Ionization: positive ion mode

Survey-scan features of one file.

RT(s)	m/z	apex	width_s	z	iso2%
671	148.966	6.0e0	5	-	-
672	183.000	1.2e1	6	-	-
673	115.967	3.0e1	22	-	-
673	277.219	1.9e1	2	-	-
673	452.229	6.1e0	5	-	-
673	101.006	5.1e0	4	-	-
674	186.966	3.7e1	11	-	-
674	111.982	2.1e1	14	-	-
674	100.013	1.5e1	4	-	-
674	101.508	9.3e0	4	-	-
675	113.015	1.9e1	16	-	-
675	201.006	1.2e1	6	-	-
675	101.075	1.0e1	6	-	-
675	124.964	7.3e0	4	-	-
676	114.975	1.1e1	5	-	-
676	128.956	3.4e1	3	-	-
676	130.967	3.2e1	4	-	-
676	117.960	1.5e1	3	-	-
677	155.000	2.7e1	5	-	-
677	101.012	6.1e0	3	-	-
678	112.521	1.5e1	4	-	-
678	142.965	1.1e1	7	-	-
679	505.260	2.4e1	6	-	-
679	130.969	2.9e1	4	-	-
680	334.249	2.7e1	5	-	-
680	559.174	1.1e1	5	-	-
680	487.250	4.3e1	8	-	-
680	128.953	4.2e1	27	-	-
680	507.275	9.5e0	7	-	-
681	145.947	1.9e1	5	-	-
681	480.314	1.0e1	7	-	-
681	163.990	9.1e0	2	-	-
682	113.017	1.4e1	4	-	-
682	337.276	1.2e1	6	-	-
682	467.126	6.1e0	10	-	-
682	130.966	2.7e1	3	-	-
682	223.990	6.1e0	5	-	-
683	335.261	3.7e1	5	-	-
683	158.008	1.1e1	4	-	-
683	142.986	9.9e0	4	-	-
683	108.961	7.1e0	4	-	-
684	184.989	3.9e1	14	-	-
684	580.301	1.2e1	5	-	-
684	110.520	8.1e0	8	-	-
685	101.072	1.0e1	6	-	-
686	149.946	6.1e0	5	-	-
686	165.987	1.6e1	6	-	-
687	337.267	8.1e0	4	-	-
687	354.273	1.0e1	4	-	-
687	497.310	1.0e1	3	-	-
687	114.969	8.1e0	5	-	-
687	163.989	8.0e0	4	-	-
689	130.971	2.7e1	6	-	-
689	140.963	6.1e0	4	-	-
689	112.517	2.1e1	30	-	-
690	243.889	1.6e1	5	-	-
690	489.269	1.0e1	4	-	-
690	452.228	7.1e0	3	-	-
690	353.276	4.8e1	7	-	-
690	144.988	1.0e1	3	-	-
690	581.302	6.1e0	4	-	-
691	487.254	3.1e1	4	-	-
691	109.522	7.0e0	5	-	-
691	335.267	4.2e1	3	-	-
691	110.518	7.0e0	6	-	-
692	471.157	6.1e0	5	-	-
692	154.997	2.4e1	4	-	-
692	241.888	2.3e1	5	-	-
692	333.242	1.9e1	7	-	-
692	111.982	1.6e1	6	-	-
694	201.008	1.1e1	6	-	-
694	158.003	1.0e1	5	-	-
694	130.968	2.4e1	18	-	-
694	178.991	6.1e0	6	-	-
694	102.094	6.1e0	5	-	-
695	169.979	1.3e1	7	-	-
696	241.892	2.3e1	4	-	-
696	185.999	7.9e0	3	-	-
696	143.961	3.8e1	21	-	-
696	479.293	2.8e1	11	-	-
696	115.967	2.6e1	20	-	-
696	140.995	2.0e1	14	-	-
696	130.973	1.9e1	5	-	-
696	156.990	1.3e1	8	-	-
697	559.183	8.1e0	7	-	-
697	101.506	6.1e0	4	-	-
698	100.509	5.0e1	85	-	-
698	128.955	3.4e1	7	-	-
698	243.888	1.1e1	4	-	-
699	333.244	2.6e1	6	-	-
699	487.248	4.1e1	10	-	-
699	117.962	1.3e1	13	-	-
699	101.007	7.0e0	3	-	-
700	279.240	2.1e1	3	-	-
700	112.521	2.0e1	7	-	-
700	157.999	1.5e1	4	-	-
702	101.071	1.2e1	5	-	-
702	102.128	8.1e0	3	-	-
702	139.990	4.8e1	41	-	-
703	143.965	2.4e1	6	-	-
703	124.955	7.1e0	4	-	-
704	140.955	8.1e0	3	-	-
704	353.275	3.9e1	5	-	-
704	111.521	3.3e1	13	-	-
704	102.090	1.2e1	3	-	-
704	156.993	1.0e1	4	-	-
705	184.987	3.7e1	7	-	-
705	579.285	1.5e1	4	1	-
705	158.008	1.3e1	5	-	-
705	579.295	1.6e1	7	-	-
705	489.264	1.3e1	3	-	-
705	498.402	9.1e0	7	-	-
706	128.953	3.4e1	23	-	-
706	112.962	1.2e1	6	-	-
706	125.966	8.8e0	4	-	-
707	185.984	9.1e0	5	-	-
707	178.987	6.8e0	4	-	-
708	143.959	2.9e1	5	-	-
708	243.888	1.3e1	4	-	-
709	111.981	1.5e1	3	-	-
709	101.070	1.3e1	11	-	-
709	158.003	8.5e0	5	-	-
709	163.994	8.1e0	4	-	-
709	337.284	1.4e1	8	-	-
709	101.008	7.1e0	6	-	-
710	185.988	7.1e0	5	-	-
711	101.508	1.0e1	6	-	-
711	130.968	2.5e1	7	-	-
711	572.437	1.8e1	4	-	-
711	138.979	1.1e1	6	-	-
712	139.988	4.6e1	7	-	-
712	258.893	1.4e1	7	-	-
712	110.522	6.1e0	5	-	-
713	111.983	1.3e1	3	-	-
713	512.404	9.1e0	3	-	-
713	153.965	9.1e0	5	-	-
713	101.511	7.1e0	3	-	-
714	484.391	4.8e1	4	1	-
714	337.275	1.3e1	11	-	-
715	512.410	9.1e0	3	-	-
715	440.367	5.3e1	3	-	-
715	424.358	4.1e1	4	-	-
715	366.321	3.6e1	3	-	-
715	100.013	1.5e1	15	-	-
715	397.330	1.1e1	3	-	-
715	201.011	8.1e0	3	-	-
716	379.309	4.2e1	7	-	-
716	111.977	1.7e1	5	-	-
716	446.325	1.3e1	3	-	-
716	396.334	3.5e1	7	-	-
717	367.328	1.3e1	4	-	-
717	366.331	4.2e1	5	-	-
717	140.996	2.2e1	7	-	-
717	101.010	8.1e0	5	-	-
717	110.518	6.1e0	7	-	-
718	357.264	4.5e1	11	-	-
718	130.966	2.6e1	6	-	-
718	484.387	4.1e1	8	-	-
718	182.978	2.8e1	7	-	-
718	112.518	2.1e1	5	-	-
719	184.988	3.6e1	14	-	-
719	336.299	3.5e1	10	-	-
719	154.991	2.2e1	5	-	-
719	101.075	1.1e1	5	-	-
719	114.973	1.2e1	3	-	-
719	327.250	6.1e0	4	-	-
720	469.411	7.1e0	3	-	-
720	371.284	1.5e1	5	-	-
720	282.911	8.1e0	3	-	-
721	291.255	2.1e1	5	-	-
721	441.368	1.7e1	4	-	-
721	416.321	7.1e0	4	-	-
721	114.015	8.1e0	15	-	-
721	284.910	7.1e0	13	-	-
721	109.523	6.1e0	7	-	-
722	130.970	2.3e1	7	-	-
722	128.956	2.2e1	6	-	-
722	616.466	9.1e0	3	-	-
722	586.454	7.1e0	7	-	-
722	115.966	3.2e1	27	-	-
722	533.363	1.3e1	5	-	-
722	660.491	9.1e0	6	-	-
722	704.532	6.6e0	5	-	-
724	497.341	2.5e1	8	-	-
724	140.994	2.4e1	2	-	-
724	423.329	2.0e1	6	-	-
724	467.379	1.0e1	6	-	-
724	158.000	8.9e0	4	-	-
724	101.506	8.1e0	6	-	-
724	107.072	7.1e0	6	-	-
724	146.981	6.1e0	6	-	-
724	454.297	2.4e1	7	-	-
724	512.412	1.1e1	5	-	-
725	143.965	3.5e1	6	-	-
725	498.401	2.4e1	10	-	-
725	101.069	1.3e1	10	-	-
725	144.985	1.2e1	5	-	-
725	110.522	8.1e0	3	-	-
725	100.962	7.1e0	7	-	-
726	182.974	3.1e1	6	-	-
726	154.998	1.6e1	4	-	-
726	579.300	9.0e0	7	-	-
726	572.445	2.2e1	4	-	-
727	115.970	3.4e1	5	-	-
727	371.282	2.1e1	7	-	-
727	416.306	7.1e0	3	-	-
727	528.414	3.9e1	4	-	-
727	291.260	2.1e1	5	-	-
728	410.355	3.6e1	8	-	-
728	138.979	9.3e0	7	-	-
728	109.020	6.1e0	7	-	-
728	100.014	1.5e1	4	-	-
729	140.998	2.7e1	13	-	-
729	145.957	1.9e1	11	-	-
729	130.972	1.5e1	5	-	-
729	367.329	1.3e1	6	-	-
729	110.519	7.1e0	3	-	-
729	303.883	6.1e0	4	-	-
729	313.914	6.1e0	3	-	-
730	522.356	5.0e1	2	-	-
730	484.387	4.9e1	9	-	-
730	410.348	4.5e1	19	-	-
730	137.973	1.2e1	3	-	-
731	379.306	4.3e1	5	-	-
731	445.318	3.8e1	9	-	-
731	468.388	2.4e1	9	-	-
731	532.383	8.1e0	4	-	-
731	108.962	7.1e0	4	-	-
731	124.959	7.1e0	3	-	-
731	424.367	4.3e1	13	-	-
732	100.009	1.3e1	4	-	-
733	113.018	2.1e1	10	-	-
733	394.349	1.9e1	3	-	-
733	272.891	6.1e0	4	-	-
733	140.964	1.5e1	4	-	-
734	182.976	3.0e1	2	-	-
735	415.307	2.0e1	11	-	-
735	117.960	1.7e1	3	-	-
736	102.510	6.1e0	3	-	-
736	142.987	2.1e1	3	-	-
736	125.967	1.2e1	16	-	-
737	138.986	6.1e0	3	-	-
737	143.958	3.1e1	4	-	-
738	497.353	2.8e1	8	-	-
738	109.023	6.7e0	4	-	-
738	139.990	5.2e1	5	-	-
738	178.992	8.7e0	4	-	-
739	143.963	3.8e1	4	-	-
740	117.963	1.2e1	8	-	-
741	522.357	3.6e1	12	-	-
741	140.999	3.3e1	6	-	-
741	444.330	6.2e0	6	-	-
742	140.945	7.1e0	3	-	-
743	110.019	5.1e1	210	-	-
743	115.965	2.8e1	3	-	-
743	124.956	8.4e0	10	-	-
743	114.017	6.1e0	7	-	-
744	165.991	1.7e1	8	-	-
745	223.993	1.7e1	4	-	-
745	137.965	1.5e1	5	-	-
745	154.963	9.1e0	4	-	-
745	112.518	3.3e1	28	-	-
745	371.288	9.6e0	4	-	-
746	110.021	3.8e1	4	-	-
746	159.972	1.0e1	6	-	-
746	185.993	9.1e0	2	-	-
746	125.972	7.1e0	3	-	-
746	108.964	6.1e0	3	-	-
746	182.973	3.6e1	9	-	-
746	102.089	1.2e1	5	-	-
747	184.988	5.2e1	27	-	-
748	140.994	2.6e1	5	-	-
748	101.510	1.1e1	6	-	-
748	301.139	6.1e0	3	-	-
749	113.964	4.1e1	11	-	-
749	243.888	2.3e1	8	-	-
749	149.024	1.5e1	5	-	-
749	117.965	1.3e1	3	-	-
750	113.968	4.3e1	18	-	-
750	410.381	5.2e0	5	-	-
751	113.015	2.4e1	19	-	-
751	223.989	1.9e1	4	-	-
751	451.368	1.3e1	4	-	-
751	149.028	1.4e1	5	-	-
751	100.960	8.1e0	4	-	-
752	117.961	1.2e1	3	-	-
752	102.512	9.1e0	6	-	-
752	145.957	1.4e1	4	-	-
752	156.993	1.2e1	4	-	-
752	137.961	1.1e1	5	-	-
752	138.980	1.1e1	6	-	-
752	101.011	9.1e0	9	-	-
753	512.416	1.6e1	13	-	-
753	313.912	1.3e1	3	-	-
753	349.295	9.3e0	7	-	-
753	158.005	7.1e0	2	-	-
754	113.018	3.4e1	8	-	-
754	241.890	3.0e1	10	-	-
754	143.963	4.7e1	7	-	-
754	155.967	6.1e0	4	-	-
755	115.967	3.2e1	11	-	-
755	110.523	7.1e0	5	-	-
755	335.272	1.0e1	4	-	-
755	149.950	6.3e0	3	-	-
756	522.355	3.7e1	6	-	-
756	140.998	3.5e1	19	-	-
756	223.986	1.8e1	4	-	-
756	144.983	1.5e1	5	-	-
756	111.972	1.4e1	4	-	-
756	102.094	1.4e1	3	-	-
756	284.912	1.0e1	3	-	-
756	103.963	6.1e0	5	-	-
757	182.975	3.8e1	5	-	-
757	125.973	7.1e0	6	-	-
758	141.987	3.3e1	4	-	-
758	165.987	2.1e1	4	-	-
758	101.073	2.0e1	7	-	-
758	473.345	1.5e1	4	-	-
758	130.968	1.3e1	7	-	-
758	246.887	6.3e0	3	-	-
758	112.965	1.8e1	4	-	-
758	468.398	1.7e1	3	-	-
758	523.375	1.3e1	4	-	-
759	115.967	3.2e1	10	-	-
759	178.997	8.1e0	4	-	-
760	100.013	2.4e1	13	-	-
760	153.972	1.0e1	5	-	-
760	556.437	1.0e1	6	-	-
760	195.992	8.1e0	3	-	-
760	110.520	7.8e0	2	-	-
761	154.974	1.9e1	4	-	-
761	469.393	9.1e0	5	-	-
761	482.409	8.1e0	4	-	-
762	241.885	2.7e1	4	-	-
762	138.974	1.0e1	4	-	-
762	101.510	8.1e0	3	-	-
763	141.988	2.2e1	3	-	-
763	114.964	8.1e0	2	-	-
763	394.351	1.1e1	5	-	-
764	158.965	4.3e1	17	-	-
764	482.422	9.1e0	3	-	-
764	102.092	8.1e0	2	-	-
765	112.959	1.7e1	4	-	-
765	155.964	6.1e0	5	-	-
765	451.377	1.1e1	5	-	-
765	113.518	8.1e0	5	-	-
766	110.522	7.1e0	3	-	-
766	128.954	2.0e1	9	-	-
766	142.989	1.5e1	6	-	-
766	102.510	8.1e0	4	-	-
767	241.886	2.6e1	4	-	-
767	114.020	7.1e0	6	-	-
767	160.979	5.1e0	5	-	-
768	363.311	1.6e1	4	-	-
768	146.983	6.1e0	13	-	-
768	313.909	1.1e1	6	-	-
768	125.963	1.1e1	6	-	-
768	409.375	6.1e0	4	-	-
769	101.010	8.0e0	4	-	-
769	112.956	8.0e0	3	-	-
769	182.967	3.2e1	3	-	-
770	142.995	1.4e1	3	-	-
770	254.919	6.8e0	5	-	-
771	241.891	2.5e1	3	-	-
771	223.993	1.7e1	6	-	-
771	128.957	1.7e1	5	-	-
771	130.971	1.5e1	13	-	-
771	184.988	4.6e1	5	-	-
771	394.359	1.2e1	5	-	-
772	258.907	1.1e1	5	-	-
772	101.071	1.6e1	10	-	-
772	424.368	1.3e1	5	-	-
772	364.330	1.1e1	5	-	-
773	391.801	6.2e0	3	-	-
773	256.922	1.3e1	7	-	-
774	241.885	3.4e1	3	-	-
774	100.014	1.7e1	15	-	-
774	340.360	1.3e1	3	-	-
774	151.974	6.1e0	3	-	-
774	102.091	7.1e0	3	-	-
775	112.519	3.4e1	12	-	-
775	154.965	2.0e1	8	-	-
775	102.508	7.1e0	4	-	-
775	110.521	6.9e0	3	-	-
775	101.507	1.0e1	28	-	-
775	512.433	9.1e0	2	-	-
776	658.521	7.1e0	3	-	-
776	113.966	4.4e1	28	-	-
776	117.961	2.2e1	9	-	-
777	167.987	7.6e0	7	-	-
777	100.966	7.1e0	4	-	-
777	509.274	6.1e0	4	-	-
777	363.314	1.7e1	6	-	-
777	113.515	6.1e0	9	-	-
778	429.314	1.6e1	3	-	-
778	158.002	8.5e0	7	-	-
778	101.966	6.1e0	6	-	-
779	182.970	3.6e1	4	-	-
779	101.510	8.7e0	3	-	-
779	142.991	1.7e1	7	-	-
